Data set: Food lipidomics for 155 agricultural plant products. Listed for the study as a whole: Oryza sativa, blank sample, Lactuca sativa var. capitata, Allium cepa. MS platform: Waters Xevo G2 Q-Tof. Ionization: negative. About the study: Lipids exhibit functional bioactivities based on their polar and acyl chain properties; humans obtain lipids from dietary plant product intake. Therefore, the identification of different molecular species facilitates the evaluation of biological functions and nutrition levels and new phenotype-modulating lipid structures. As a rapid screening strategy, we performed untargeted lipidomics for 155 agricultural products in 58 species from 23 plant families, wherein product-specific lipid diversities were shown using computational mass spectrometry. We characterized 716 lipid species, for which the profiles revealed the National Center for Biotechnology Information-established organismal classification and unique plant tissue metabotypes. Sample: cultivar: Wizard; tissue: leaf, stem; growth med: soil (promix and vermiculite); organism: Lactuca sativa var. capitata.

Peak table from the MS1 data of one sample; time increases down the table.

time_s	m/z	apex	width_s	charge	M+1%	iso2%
487	691.438	4.1e2	2	-	-	-
487	748.624	2.8e2	2	-	-	-
487	197.811	3.7e2	3	-	-	-
487	697.473	3.3e2	1	-	-	-
487	142.883	2.3e2	5	-	-	-
487	197.804	2.0e2	2	-	-	-
487	123.053	1.8e2	2	-	-	-
488	1132.888	3.4e2	3	-	-	-
488	124.048	2.5e2	6	-	-	-
488	123.058	1.7e2	2	-	-	-
488	148.054	2.0e2	1	-	-	-
488	130.041	1.8e2	1	-	-	-
489	938.541	1.9e2	3	-	-	-
489	769.437	2.3e2	1	-	-	-
489	669.451	4.4e2	4	-	-	-
489	793.436	2.0e2	1	-	-	-
489	322.716	2.9e2	7	-	-	-
489	985.807	2.3e2	2	-	-	-
489	673.478	2.1e2	2	-	-	-
490	734.465	2.7e2	1	-	-	-
490	144.878	2.2e2	5	-	-	-
490	106.042	2.9e2	2	-	-	-
490	780.452	2.5e2	2	-	-	-
491	826.558	2.1e2	2	-	-	-
491	1066.840	1.6e2	2	-	-	-
491	199.805	3.1e2	2	-	-	-
492	1049.857	2.2e2	1	-	-	-
492	756.441	2.1e2	2	-	-	-
492	842.597	1.6e2	2	-	-	-
492	769.419	2.2e2	1	-	-	-
492	696.472	5.8e2	4	-	-	-
492	691.437	3.1e2	3	-	-	-
493	985.807	2.3e2	1	-	-	-
493	122.036	1.8e2	1	-	-	-
493	793.423	1.5e2	2	-	-	-
493	952.522	1.8e2	2	-	-	-
493	324.717	1.8e2	1	-	-	-
493	226.899	2.2e2	2	-	-	-
493	758.467	2.0e2	2	-	-	-
493	110.041	1.7e2	1	-	-	-
493	694.461	3.9e2	4	-	-	-
493	162.839	1.8e2	1	-	-	-
494	696.469	5.5e2	3	-	-	-
495	136.052	3.3e2	3	-	-	-
495	187.939	2.2e2	4	-	-	-
496	322.716	2.1e2	2	-	-	-
496	148.052	2.5e2	1	-	-	-
496	769.439	2.1e2	4	-	-	-
496	137.011	1.7e2	2	-	-	-
496	139.009	2.5e2	2	-	-	-
496	120.054	1.8e2	1	-	-	-
496	793.446	3.1e2	2	-	-	-
496	625.579	2.4e2	2	-	-	-
496	134.032	2.0e2	2	-	-	-
497	106.039	3.3e2	1	-	-	-
497	635.592	1.7e2	3	-	-	-
497	729.446	1.6e2	3	-	-	-
498	672.473	6.1e2	3	-	-	-
498	694.457	3.5e2	2	-	-	-
498	144.882	2.7e2	4	-	-	-
498	793.434	2.0e2	3	-	-	-
498	563.579	5.3e2	4	-	-	-
498	139.006	1.8e2	5	-	-	-
499	814.570	1.9e2	2	-	-	-
499	564.579	2.7e2	3	-	-	-
499	727.418	1.6e2	2	-	-	-
499	670.457	3.6e2	3	-	-	-
499	756.449	2.4e2	2	-	-	-
500	673.470	1.8e2	2	-	-	-
500	144.877	3.8e2	3	-	-	-
500	197.806	3.0e2	3	-	-	-
500	691.425	2.8e2	2	-	-	-
500	322.715	2.5e2	3	-	-	-
500	106.039	2.1e2	5	-	-	-
500	870.633	3.0e2	2	-	-	-
500	793.464	3.0e2	2	-	-	-
500	769.422	2.8e2	2	-	-	-
501	142.882	3.3e2	3	-	-	-
501	937.533	2.7e2	4	-	-	-
501	663.667	1.9e2	1	-	-	-
501	1108.878	1.6e2	2	-	-	-
502	180.838	6.7e2	2	-	-	-
502	694.452	4.1e2	4	-	-	-
502	1109.895	1.7e2	2	-	-	-
502	769.434	2.7e2	2	-	-	-
503	938.540	3.9e2	2	-	-	-
503	187.940	2.4e2	3	-	-	-
503	756.433	2.5e2	3	-	-	-
503	320.717	2.4e2	2	-	-	-
503	940.568	1.8e2	1	-	-	-
504	144.883	2.9e2	3	-	-	-
504	216.906	1.7e2	3	-	-	-
504	134.038	2.1e2	3	-	-	-
504	673.494	1.6e2	1	-	-	-
504	683.630	5.4e2	4	1	63	-
505	672.469	5.2e2	5	-	-	-
505	120.055	2.0e2	1	-	-	-
505	755.440	1.8e2	1	-	-	-
506	694.460	5.4e2	3	-	-	-
506	1021.829	4.4e2	1	1	72	-
506	999.821	4.3e2	2	-	-	-
506	939.551	1.9e2	3	-	-	-
506	670.445	1.7e2	2	-	-	-
506	136.051	2.0e2	1	-	-	-
507	187.943	1.7e2	1	-	-	-
507	697.481	4.8e2	5	1	41	-
507	937.535	4.1e2	5	-	-	-
507	657.628	2.9e2	2	-	-	-
507	938.520	2.8e2	2	1	88	-
507	106.039	2.2e2	5	-	-	-
508	672.476	4.4e2	3	-	-	-
508	320.717	2.4e2	4	-	-	-
508	130.039	1.6e2	3	-	-	-
508	756.437	3.7e2	2	-	-	-
508	673.481	3.4e2	4	-	-	-
508	195.810	2.1e2	3	-	-	-
509	791.415	2.4e2	4	-	-	-
510	734.463	2.6e2	2	-	-	-
510	951.515	2.2e2	2	-	-	-
510	320.712	1.9e2	3	-	-	-
510	146.965	1.7e2	2	-	-	-
510	691.439	3.9e2	2	-	-	-
511	694.454	6.8e2	8	-	-	-
511	672.460	5.2e2	2	-	-	-
511	123.053	4.3e2	1	-	-	-
511	194.085	3.2e2	1	-	-	-
511	195.814	2.6e2	1	-	-	-
511	938.542	2.6e2	3	-	-	-
511	673.470	3.8e2	1	-	-	-
511	322.718	2.7e2	1	-	-	-
511	219.843	2.4e2	2	-	-	-
512	793.419	2.5e2	6	-	-	-
512	756.451	2.2e2	2	-	-	-
512	187.940	1.7e2	3	-	-	-
512	1160.925	2.4e2	2	-	-	-
512	121.041	1.8e2	2	-	-	-
512	139.007	3.0e2	3	-	-	-
513	793.434	2.1e2	3	-	-	-
513	197.808	3.8e2	3	-	-	-
513	937.537	3.8e2	3	-	-	-
513	216.908	1.8e2	2	-	-	-
513	322.715	2.0e2	3	-	-	-
513	195.808	1.7e2	4	-	-	-
514	758.460	2.8e2	2	-	-	-
514	830.699	2.1e2	1	-	-	-
514	127.047	1.8e2	1	-	-	-
514	697.479	5.9e2	8	1	39	-
514	830.715	2.2e2	2	-	-	-
515	144.882	4.3e2	3	-	-	-
515	952.517	2.1e2	1	-	-	-
515	136.049	2.1e2	2	-	-	-
515	320.717	3.6e2	3	-	-	-
515	938.552	2.6e2	2	-	-	-
516	756.447	2.5e2	1	-	-	-
516	792.433	2.3e2	2	-	-	-
516	815.426	1.8e2	2	-	-	-
516	144.877	2.1e2	2	-	-	-
516	124.050	1.6e2	2	-	-	-
517	937.531	4.2e2	2	-	-	-
517	144.882	3.6e2	2	-	-	-
518	698.491	2.9e2	2	-	-	-
518	187.937	1.7e2	1	-	-	-
519	142.882	5.8e2	2	-	-	-
519	939.537	1.9e2	2	-	-	-
519	110.023	1.9e2	2	-	-	-
519	134.036	2.4e2	1	-	-	-
519	110.039	2.2e2	2	-	-	-
519	951.523	1.8e2	3	1	82	-
520	138.021	2.0e2	5	-	-	-
520	673.491	1.7e2	3	-	-	-
520	288.755	2.1e2	1	-	-	-
520	696.473	5.1e2	4	-	-	-
520	187.942	2.3e2	2	-	-	-
520	144.878	4.4e2	3	-	-	-
521	793.429	2.6e2	6	-	-	-
521	137.006	1.6e2	3	-	-	-
521	938.547	1.8e2	4	-	-	-
521	148.051	1.7e2	3	-	-	-
522	673.465	2.5e2	3	-	-	-
522	870.617	1.8e2	2	-	-	-
522	142.878	2.5e2	3	-	-	-
523	670.457	2.9e2	4	-	-	-
523	231.930	1.7e2	2	-	-	-
524	669.446	6.8e2	2	-	-	-
524	870.625	2.0e2	2	-	-	-
524	672.469	6.5e2	2	-	-	-
524	951.493	2.4e2	3	-	-	-
524	769.438	1.8e2	5	-	-	-
525	322.715	1.9e2	5	-	-	-
525	123.055	1.6e2	4	-	-	-
525	139.005	1.8e2	3	-	-	-
525	669.455	6.6e2	6	-	-	-
525	763.454	4.3e2	1	-	-	-
526	697.488	2.9e2	2	-	-	-
526	320.720	2.8e2	4	-	-	-
526	791.408	3.2e2	3	-	-	-
526	756.437	3.4e2	4	-	-	-
526	619.613	2.7e2	3	-	-	-
527	187.942	2.9e2	2	-	-	-
527	144.882	3.6e2	2	-	-	-
